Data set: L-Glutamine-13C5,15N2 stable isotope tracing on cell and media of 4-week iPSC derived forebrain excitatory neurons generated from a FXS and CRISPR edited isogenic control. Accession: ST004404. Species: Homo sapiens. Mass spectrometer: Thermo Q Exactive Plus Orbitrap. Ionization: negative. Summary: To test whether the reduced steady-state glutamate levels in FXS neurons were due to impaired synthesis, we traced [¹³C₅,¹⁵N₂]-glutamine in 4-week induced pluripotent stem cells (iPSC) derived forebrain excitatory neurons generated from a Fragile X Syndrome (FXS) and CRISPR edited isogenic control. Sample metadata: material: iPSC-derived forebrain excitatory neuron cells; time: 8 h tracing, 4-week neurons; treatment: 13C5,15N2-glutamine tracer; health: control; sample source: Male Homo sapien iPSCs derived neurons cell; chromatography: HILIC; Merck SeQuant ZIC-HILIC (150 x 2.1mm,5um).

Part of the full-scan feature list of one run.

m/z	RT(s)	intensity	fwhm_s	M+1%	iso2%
165.068	288	1.9e5	14	-	-
192.066	288	1.8e5	21	-	-
578.109	288	1.1e5	16	20	-
72.008	288	8.2e4	57	-	-
519.090	288	6.5e4	9	-	-
160.051	289	4.6e5	11	-	-
214.073	289	3.1e5	18	-	-
188.057	289	2.8e5	17	-	-
170.996	289	2.7e5	73	-	-
228.089	289	2.7e5	3	-	-
117.019	289	2.6e5	6	-	-
214.108	289	2.3e5	25	-	-
274.130	289	2.2e5	27	-	-
169.051	289	2.2e5	10	-	-
243.100	289	2.1e5	3	-	-
239.105	289	1.9e5	6	-	-
255.100	289	1.9e5	4	-	-
205.073	289	1.8e5	10	-	-
176.046	289	1.8e5	49	-	-
158.035	289	1.7e5	10	-	-
199.073	289	1.6e5	13	-	-
162.055	289	1.6e5	27	-	-
117.045	289	1.5e5	27	-	-
199.062	289	1.4e5	7	-	-
232.084	289	1.4e5	3	-	-
213.078	289	1.4e5	13	-	-
116.034	289	1.3e5	140	-	-
223.074	289	1.2e5	6	-	-
158.054	289	1.1e5	7	-	-
257.116	289	1.1e5	9	-	-
190.062	289	1.0e5	6	-	-
240.089	289	1.0e5	5	-	-
143.035	289	1.0e5	14	-	-
189.041	289	9.9e4	8	-	-
152.082	289	9.8e4	10	-	-
108.032	289	8.6e4	6	-	-
592.279	289	8.6e4	21	-	-
146.060	289	7.7e4	6	-	-
144.019	289	7.4e4	11	-	-
572.116	289	6.7e4	8	-	-
122.975	289	6.6e4	6	-	-
428.160	289	6.3e4	6	-	-
246.100	289	7.8e4	5	-	-
232.119	290	3.9e5	17	-	-
96.055	290	3.9e5	96	-	-
191.093	290	2.2e5	11	-	-
178.062	290	2.1e5	60	-	-
328.233	290	1.6e5	4	-	-
629.179	290	1.1e5	14	-	-
140.071	290	8.8e4	8	-	-
252.100	290	8.6e4	6	-	-
593.275	291	2.8e5	20	-	-
244.119	292	3.4e5	18	-	-
238.085	292	6.6e4	8	-	-
632.348	292	6.4e4	7	-	-
328.084	293	2.5e5	13	-	-
123.044	293	9.4e4	10	-	-
594.278	293	8.5e4	20	-	-
328.235	293	2.9e5	8	-	-
351.031	293	1.2e5	21	-	-
331.054	295	3.5e5	14	-	-
225.089	295	3.2e5	3	-	-
228.089	295	2.8e5	3	-	-
269.062	295	2.6e5	30	-	-
327.850	295	2.4e5	3	-	-
117.019	295	1.4e5	7	-	-
293.138	295	1.3e5	14	-	-
226.109	295	1.2e5	7	-	-
176.071	295	1.1e5	31	-	-
135.049	295	1.0e5	11	-	-
269.070	295	8.1e4	17	-	-
185.111	295	8.1e4	6	-	-
84.044	295	7.1e4	7	-	-
73.016	295	6.8e4	6	-	-
205.092	295	6.5e4	7	-	-
156.066	295	6.0e4	11	-	-
539.134	295	1.2e5	10	-	-
172.097	296	4.7e5	28	-	-
203.105	296	1.1e5	14	-	-
590.301	296	6.1e4	20	-	-
203.111	297	4.5e5	23	-	-
268.069	297	4.3e5	30	-	-
986.153	297	2.6e5	20	-	-
660.107	297	1.7e5	17	-	-
135.050	297	1.5e5	27	-	-
73.124	297	1.3e5	20	-	-
133.065	297	1.1e5	16	-	-
134.041	297	1.1e5	7	-	-
136.990	297	8.3e4	23	-	-
366.001	297	7.3e4	20	-	-
428.159	297	7.1e4	6	-	-
136.039	297	5.6e4	6	-	-
121.028	299	4.1e5	34	-	-
78.955	299	3.6e5	10	-	-
91.039	299	1.9e5	18	-	-
73.011	299	1.8e5	16	-	-
604.317	299	1.5e5	14	-	-
122.024	299	1.4e5	27	-	-
215.010	299	1.4e5	28	-	-
96.976	299	1.3e5	100	-	-
154.086	299	1.3e5	16	-	-
125.071	299	1.1e5	6	-	-
149.071	299	7.0e4	8	-	-
96.044	299	6.1e4	10	-	-
596.119	299	1.1e5	24	-	-
227.106	299	1.1e5	8	-	-
618.333	299	1.0e5	21	-	-
92.033	300	2.0e5	4	-	-
98.035	300	1.8e5	10	-	-
148.062	300	9.9e4	6	-	-
240.089	300	8.0e4	8	-	-
226.084	300	6.0e4	6	-	-
177.077	302	4.3e5	31	-	-
174.078	302	2.1e5	27	-	-
230.105	302	2.0e5	6	-	-
135.044	302	1.9e5	28	-	-
251.105	302	1.4e5	10	-	-
172.051	302	1.3e5	18	-	-
180.077	302	1.2e5	27	-	-
190.062	302	1.1e5	21	-	-
253.085	302	1.1e5	7	-	-
212.057	302	1.0e5	17	-	-
158.054	302	9.2e4	24	-	-
167.057	302	9.1e4	21	-	-
244.084	302	8.2e4	10	-	-
118.004	302	8.0e4	8	-	-
147.055	302	7.4e4	6	-	-
297.243	302	7.3e4	12	-	-
217.084	302	7.2e4	6	-	-
264.101	302	6.9e4	6	-	-
248.080	302	6.6e4	11	-	-
392.163	302	6.6e4	9	-	-
294.112	302	6.6e4	8	-	-
235.074	302	6.5e4	7	-	-
240.100	302	6.5e4	7	-	-
378.047	302	1.3e5	8	-	-
389.162	303	4.0e5	10	-	-
328.007	303	3.6e5	5	-	-
71.012	303	1.2e5	27	-	-
267.100	303	1.2e5	11	-	-
207.088	303	9.4e4	14	-	-
149.054	303	8.4e4	7	-	-
160.070	303	6.6e4	7	-	-
236.056	303	6.2e4	5	-	-
522.052	303	5.8e4	10	-	-
248.150	305	1.4e5	20	-	-
188.045	305	7.8e4	9	-	-
110.071	305	5.6e4	8	-	-
117.019	306	2.8e5	6	-	-
162.022	306	1.2e5	13	-	-
125.071	306	9.3e4	10	-	-
72.008	306	9.1e4	7	-	-
119.035	306	6.5e4	6	-	-
228.205	306	5.9e4	12	-	-
92.033	307	3.3e5	7	-	-
186.045	307	2.4e5	9	-	-
427.971	307	1.3e5	27	20	-
227.107	307	9.1e4	4	-	-
152.107	307	6.2e4	8	-	-
580.124	309	3.1e5	11	23	-
270.976	309	1.3e5	9	-	-
197.083	309	9.4e4	14	-	-
610.081	309	8.4e4	10	-	-
544.219	309	1.1e5	17	25	-
80.964	310	4.3e5	11	-	-
103.039	310	3.2e5	18	-	-
130.080	310	2.1e5	9	-	-
127.050	310	1.8e5	185	-	-
148.062	310	1.7e5	18	-	-
242.104	310	1.4e5	16	-	-
132.039	310	1.2e5	18	-	-
149.035	310	1.1e5	28	-	-
238.085	310	9.7e4	4	-	-
121.059	310	9.2e4	6	-	-
126.030	310	9.2e4	23	-	-
181.051	310	7.5e4	6	-	-
164.065	310	7.4e4	6	-	-
227.068	310	7.2e4	4	-	-
296.127	310	7.1e4	4	-	-
234.099	310	6.2e4	7	-	-
158.126	310	5.8e4	7	-	-
679.081	312	4.4e5	31	25	4
502.011	312	2.7e5	9	26	8
95.060	312	1.4e5	47	-	-
388.128	312	1.0e5	10	-	-
135.038	312	7.4e4	7	-	-
390.020	312	6.8e4	7	-	-
195.067	312	5.9e4	10	-	-
643.175	312	6.4e4	9	-	-
602.107	312	6.1e4	10	-	-
639.150	313	3.3e5	6	27	9
130.081	313	3.2e5	10	-	-
356.140	313	1.2e5	9	14	-
130.134	313	1.2e5	7	-	-
413.023	313	1.1e5	6	-	-
579.989	313	6.7e4	10	-	-
136.039	313	6.4e4	9	-	-
190.050	313	5.8e4	7	-	-
685.202	313	6.6e4	16	38	-
117.020	314	2.0e5	6	-	-
